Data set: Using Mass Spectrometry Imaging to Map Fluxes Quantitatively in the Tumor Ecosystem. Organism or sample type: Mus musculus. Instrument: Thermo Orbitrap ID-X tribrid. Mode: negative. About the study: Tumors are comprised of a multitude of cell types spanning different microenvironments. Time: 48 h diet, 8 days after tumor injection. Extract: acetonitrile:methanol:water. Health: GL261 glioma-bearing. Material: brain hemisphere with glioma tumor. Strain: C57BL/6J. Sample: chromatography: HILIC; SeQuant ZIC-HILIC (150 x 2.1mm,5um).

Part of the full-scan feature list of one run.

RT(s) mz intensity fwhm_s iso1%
560 134.047 5.6e3 12 -
560 101.061 1.9e3 51 -
560 655.866 1.8e3 41 -
560 159.029 1.7e3 10 -
560 528.890 1.5e3 37 -
562 350.914 2.1e4 37 -
562 234.920 7.6e3 21 -
562 196.936 5.0e3 15 -
562 351.924 4.7e3 163 -
562 256.237 4.5e3 275 -
562 148.040 3.3e3 62 -
562 608.883 3.3e3 21 -
562 272.934 3.3e3 99 -
562 231.015 2.8e3 10 -
562 746.816 2.4e3 23 -
562 162.982 2.2e3 72 -
562 115.040 2.0e3 37 -
562 358.906 1.8e3 111 -
562 91.030 1.5e3 40 -
562 93.035 1.5e3 25 -
562 342.322 1.4e3 27 -
564 392.877 2.4e4 240 -
564 175.960 8.7e3 8 -
564 83.025 6.1e3 23 -
564 98.025 5.2e3 37 -
564 374.866 3.6e3 130 -
564 594.793 2.4e3 33 -
564 135.045 2.0e3 103 -
564 82.030 1.7e3 29 -
564 196.915 1.5e3 29 -
564 160.949 1.5e3 50 -
564 166.957 1.5e3 86 -
566 88.040 8.6e3 164 -
566 92.022 6.9e3 21 -
566 158.950 6.0e3 14 -
566 93.019 5.2e3 31 -
566 87.009 5.1e3 10 -
566 77.970 2.1e3 27 -
566 118.918 2.1e3 19 -
566 179.056 2.0e3 17 -
566 116.072 1.9e3 12 -
566 111.020 1.8e3 64 -
566 78.967 1.5e3 15 -
568 560.841 2.8e3 16 -
568 87.003 2.4e3 23 -
570 174.988 1.6e4 10 -
570 166.054 6.6e3 27 -
570 105.936 4.4e3 31 -
570 99.926 4.2e3 18 -
570 91.040 2.8e3 8 -
570 90.028 2.2e3 12 -
570 189.004 2.0e3 6 -
570 610.797 1.9e3 27 -
572 92.022 6.3e3 8 -
572 173.009 3.7e3 14 -
572 274.877 3.5e3 16 -
572 272.888 3.0e3 16 -
572 154.062 2.0e3 39 -
572 142.051 1.7e3 18 -
572 537.876 1.5e3 49 -
574 175.960 8.4e3 14 -
574 96.970 5.5e3 27 -
574 130.087 3.3e3 16 -
574 100.040 1.8e3 12 -
574 116.035 1.6e3 20 -
576 86.975 2.3e4 37 -
576 157.123 5.1e3 18 -
576 144.975 4.0e3 68 -
576 760.903 2.5e3 47 -
576 117.019 2.0e3 10 -
576 666.857 1.9e3 20 -
576 130.051 1.8e3 83 -
576 632.778 1.7e3 23 -
576 78.967 1.4e3 8 -
576 218.921 1.4e3 60 -
578 724.833 3.8e3 134 -
578 334.849 2.4e3 23 -
578 116.072 2.4e3 21 -
578 93.009 2.3e3 41 -
578 118.918 2.3e3 14 -
578 637.831 2.3e3 18 -
578 244.872 1.9e3 73 -
578 770.761 1.7e3 51 -
580 96.977 6.9e3 99 -
580 112.937 3.0e3 8 -
582 99.926 1.5e4 6 -
582 116.927 8.3e3 12 -
582 154.947 3.9e3 39 -
582 195.906 3.9e3 21 -
582 118.927 1.6e3 20 -
583 80.965 2.7e3 8 -
583 97.041 2.0e3 47 -
583 754.840 1.4e3 41 -
585 112.937 1.2e4 10 -
585 83.025 6.1e3 10 -
585 480.032 5.9e3 8 -
585 286.057 5.8e3 10 -
585 123.902 5.7e3 10 -
585 173.495 5.4e3 39 -
585 138.935 5.4e3 10 -
585 304.067 4.5e3 8 -
585 461.867 2.8e3 57 -
585 560.839 2.5e3 54 -
585 151.530 1.5e3 8 -
587 88.988 4.7e3 20 -
587 200.953 3.1e3 99 -
587 179.056 2.7e3 21 -
587 118.918 2.5e3 14 -
587 233.030 1.8e3 14 -
587 175.025 1.5e3 10 -
587 113.036 1.5e3 27 -
589 92.022 6.6e3 20 -
589 157.949 4.9e3 12 -
589 87.009 4.6e3 18 -
589 178.051 4.2e3 66 -
589 159.527 2.8e3 10 -
589 632.778 1.7e3 41 -
591 99.926 1.9e4 8 -
591 496.027 1.9e4 12 10
591 302.052 1.7e4 12 12
591 117.929 1.0e4 8 -
591 272.883 6.5e3 10 -
591 154.947 5.3e3 8 -
591 172.958 4.2e3 20 -
591 114.934 4.2e3 8 -
591 245.879 3.6e3 25 -
591 130.087 3.4e3 51 -
591 240.051 3.3e3 12 -
591 351.311 3.2e3 12 -
591 192.911 3.2e3 8 -
591 110.025 2.7e3 10 -
591 403.832 2.1e3 37 -
591 96.009 2.0e3 37 -
591 102.020 1.4e3 37 -
593 138.935 5.8e3 29 -
593 92.025 3.9e3 31 -
593 326.845 2.4e3 39 -
593 746.815 2.4e3 8 -
593 124.040 2.0e3 18 -
593 274.877 2.0e3 12 -
593 96.985 1.5e3 68 -
595 134.047 5.6e3 10 -
595 75.962 4.9e3 51 -
595 98.025 4.7e3 18 -
595 91.040 3.8e3 22 -
595 162.982 2.5e3 31 -
595 327.840 2.1e3 27 -
595 143.108 2.0e3 91 -
595 452.844 2.0e3 80 -
595 115.040 2.0e3 27 -
597 294.890 7.1e3 147 -
597 105.936 5.7e3 18 -
597 90.971 4.9e3 29 -
597 125.900 2.7e3 37 -
597 179.056 2.3e3 8 -
597 561.820 2.0e3 29 -
599 548.867 2.1e4 68 -
599 175.960 8.0e3 25 -
599 100.986 6.5e3 35 -
599 96.960 6.2e3 25 -
599 549.850 5.6e3 115 -
599 726.795 3.5e3 63 -
599 148.040 3.1e3 49 -
599 434.833 2.5e3 84 -
599 87.003 2.5e3 22 -
599 116.035 2.3e3 25 -
599 470.855 1.9e3 23 -
599 160.949 1.9e3 23 -
601 99.926 1.1e4 6 -
601 95.980 7.7e3 10 -
601 93.019 5.5e3 41 -
601 157.123 5.5e3 29 -
601 154.947 3.8e3 14 -
601 118.918 3.1e3 12 -
601 560.839 2.6e3 22 -
601 746.807 2.1e3 18 -
601 116.959 2.1e3 33 -
601 129.056 1.8e3 57 -
601 149.047 1.7e3 27 -
601 129.019 1.6e3 37 -
603 166.054 8.3e3 23 -
603 158.950 6.2e3 20 -
603 88.988 4.4e3 16 -
603 196.976 4.4e3 12 -
603 74.025 3.2e3 18 -
603 179.056 2.1e3 12 -
603 393.877 1.5e3 29 -
605 83.025 5.6e3 14 -
605 134.047 4.9e3 20 -
607 91.030 1.5e3 25 -
609 572.811 6.8e3 70 -
609 96.970 6.1e3 8 -
609 123.902 5.6e3 35 -
609 92.025 3.7e3 8 -
609 80.965 3.3e3 37 -
609 121.029 3.3e3 41 -
609 90.028 3.0e3 29 -
609 107.934 3.0e3 59 -
609 91.040 2.7e3 10 -
609 748.777 2.5e3 55 -
609 564.841 2.3e3 37 -
609 111.020 1.9e3 22 -
609 87.045 1.9e3 23 -
609 666.857 1.7e3 18 -
611 176.961 8.4e3 8 -
611 105.936 5.8e3 8 -
611 96.960 5.5e3 8 -
611 90.971 4.5e3 16 -
611 99.020 3.2e3 24 -
611 87.003 2.3e3 8 -
611 124.040 2.1e3 20 -
611 113.035 1.5e3 29 -
615 234.920 8.7e3 49 -
615 173.496 5.2e3 16 -
615 118.998 4.3e3 12 -
615 92.025 3.8e3 12 -
615 760.901 2.5e3 55 -
615 190.983 2.0e3 8 -
615 255.229 1.8e3 61 -
615 648.820 1.7e3 23 -
615 149.009 1.4e3 12 -
617 86.975 2.0e4 287 -
617 83.025 5.7e3 24 -
617 158.950 5.5e3 14 -
617 74.991 2.1e3 24 -
617 116.072 2.1e3 18 -
617 179.056 2.0e3 14 -
617 142.051 2.0e3 37 -
617 77.970 1.8e3 20 -
617 93.035 1.7e3 23 -
619 176.961 9.3e3 16 -
619 96.960 5.2e3 14 -
619 172.958 4.2e3 22 -
619 195.906 3.7e3 18 -
619 75.009 3.2e3 47 -
619 121.041 3.2e3 65 -
619 114.934 3.1e3 8 -
619 87.003 2.3e3 8 -
619 91.030 1.8e3 63 -
621 96.970 5.0e3 24 -
621 372.890 3.5e3 225 -
621 121.029 2.8e3 22 -
621 74.025 2.6e3 18 -
621 567.885 2.0e3 29 -
621 94.001 1.7e3 70 -
621 702.849 1.6e3 57 -
623 274.877 2.3e3 33 -
623 162.982 2.3e3 12 -
623 117.928 2.2e3 10 -
625 91.021 2.6e4 16 -
625 350.914 1.6e4 63 -
625 134.047 4.8e3 29 -
625 118.918 2.9e3 14 -
625 78.957 2.3e3 10 -
625 117.019 2.3e3 72 -
625 129.019 2.0e3 20 -
625 610.798 1.9e3 55 -
627 107.934 2.7e3 20 -
627 87.003 2.4e3 18 -
627 149.047 1.9e3 12 -
628 138.935 6.0e3 18 -
628 88.988 4.7e3 16 -
628 178.051 3.6e3 14 -
628 91.040 3.2e3 22 -
628 102.056 3.1e3 14 -
628 90.028 2.7e3 18 -
628 135.045 2.3e3 14 -
628 124.040 2.0e3 18 -
630 158.950 5.4e3 25 -
630 91.021 4.0e3 10 -
630 92.025 3.5e3 18 -
630 111.009 2.1e3 41 -
632 90.971 4.0e3 8 -
632 125.900 3.6e3 29 -
632 97.041 1.8e3 22 -
632 127.015 1.5e3 49 -
632 171.139 1.4e3 16 -
634 234.920 1.0e4 27 -
634 238.892 5.1e3 10 -
634 85.029 4.3e3 24 -
634 82.030 2.2e3 53 -
634 77.970 2.1e3 31 -
634 537.876 1.5e3 18 -
636 572.812 7.9e3 147 -
636 157.949 5.8e3 51 -
636 88.988 4.8e3 16 -
636 144.975 3.4e3 8 -
636 127.897 1.7e3 8 -
636 129.019 1.6e3 22 -
636 313.900 1.4e3 55 -
638 174.953 2.1e4 22 -
638 93.019 5.1e3 20 -
638 559.855 1.7e3 16 -
638 173.009 1.7e3 33 -
638 115.076 1.5e3 35 -
640 157.123 5.5e3 29 -
640 96.960 5.4e3 22 -
640 116.035 2.1e3 29 -
642 75.962 4.7e3 24 -
642 96.970 4.5e3 8 -
642 142.051 2.1e3 49 -
642 100.040 1.6e3 67 -
644 99.926 6.7e3 6 -
644 272.883 3.1e3 8 -
644 195.906 2.9e3 16 -
644 179.056 2.5e3 24 -
644 93.009 2.2e3 18 -
644 115.040 2.1e3 27 -
644 116.959 1.8e3 24 -
644 129.056 1.6e3 29 -
646 173.496 5.1e3 18 -
646 178.051 4.0e3 18 -
646 74.025 3.2e3 39 -
646 242.978 2.8e3 12 -
646 87.003 2.5e3 12 -
646 170.997 2.0e3 86 -
646 82.030 1.8e3 20 -
646 806.831 1.6e3 18 -
646 78.967 1.5e3 22 -
646 80.975 1.4e3 35 -
648 548.867 2.4e4 159 -
648 90.971 4.8e3 22 -
648 91.040 4.1e3 18 -
648 144.975 4.0e3 16 -
648 148.040 3.4e3 22 -
648 372.867 2.2e3 65 -
648 648.824 1.5e3 22 -
650 93.019 5.9e3 22 -
650 98.025 5.6e3 27 -
650 121.041 3.6e3 31 -
652 312.901 1.1e4 153 -
652 234.920 9.0e3 77 -
652 88.988 3.7e3 8 -
652 80.965 3.3e3 10 -
652 236.920 3.3e3 71 -
652 154.947 2.9e3 26 -
652 472.858 2.3e3 33 -
652 97.041 2.2e3 31 -
652 118.918 2.1e3 47 -
652 135.045 2.0e3 26 -
652 218.921 2.0e3 67 -
652 160.949 1.8e3 18 -
652 351.311 1.6e3 14 -
652 122.025 1.5e3 79 -
652 136.040 1.4e3 98 -
654 252.934 1.9e4 219 -
654 101.024 1.7e4 167 -
654 128.035 1.5e4 148 5
654 330.911 1.2e4 108 13
654 100.986 7.5e3 67 -
654 256.906 5.8e3 202 -
654 138.936 5.4e3 33 -
654 158.950 5.2e3 24 -
654 560.839 3.9e3 27 -
654 125.900 3.7e3 12 -
654 178.051 3.6e3 10 -
654 200.953 3.0e3 90 -
654 124.040 2.8e3 65 -
654 434.833 2.6e3 29 -
654 390.878 2.3e3 118 -
654 632.779 2.2e3 47 -
654 388.877 2.1e3 133 -
654 482.845 2.1e3 24 -
654 592.830 2.1e3 57 -
654 408.889 1.6e3 51 -
656 235.923 5.1e3 171 -
656 91.040 4.1e3 24 -
656 96.970 4.0e3 45 -
656 102.056 3.1e3 20 -
656 87.003 2.8e3 12 -
658 145.098 5.4e3 8 -
658 110.025 1.7e3 28 -
658 93.035 1.4e3 55 -
660 95.980 9.0e3 61 -
660 77.970 1.6e3 8 -
660 84.009 1.4e3 14 -
662 191.020 2.5e4 110 -
662 176.961 7.9e3 10 -
662 85.030 4.0e3 16 -
662 343.044 3.9e3 12 -
662 235.954 2.0e3 39 -
662 78.957 1.8e3 10 -
662 102.020 1.6e3 61 -
664 145.098 1.2e4 10 -
664 134.047 5.8e3 22 -
664 179.056 2.7e3 18 -
664 82.030 2.2e3 10 -
664 171.139 1.8e3 61 -
664 365.026 1.5e3 12 -
666 96.977 5.9e3 67 -
666 75.009 3.0e3 35 -
666 96.960 2.9e3 10 -
666 87.003 2.8e3 8 -
666 116.035 2.5e3 16 -
666 111.020 2.2e3 53 -
666 101.061 2.0e3 35 -
666 672.990 1.7e3 12 -
668 130.087 3.6e3 39 -
670 76.969 7.9e3 22 -
670 157.123 4.9e3 24 -
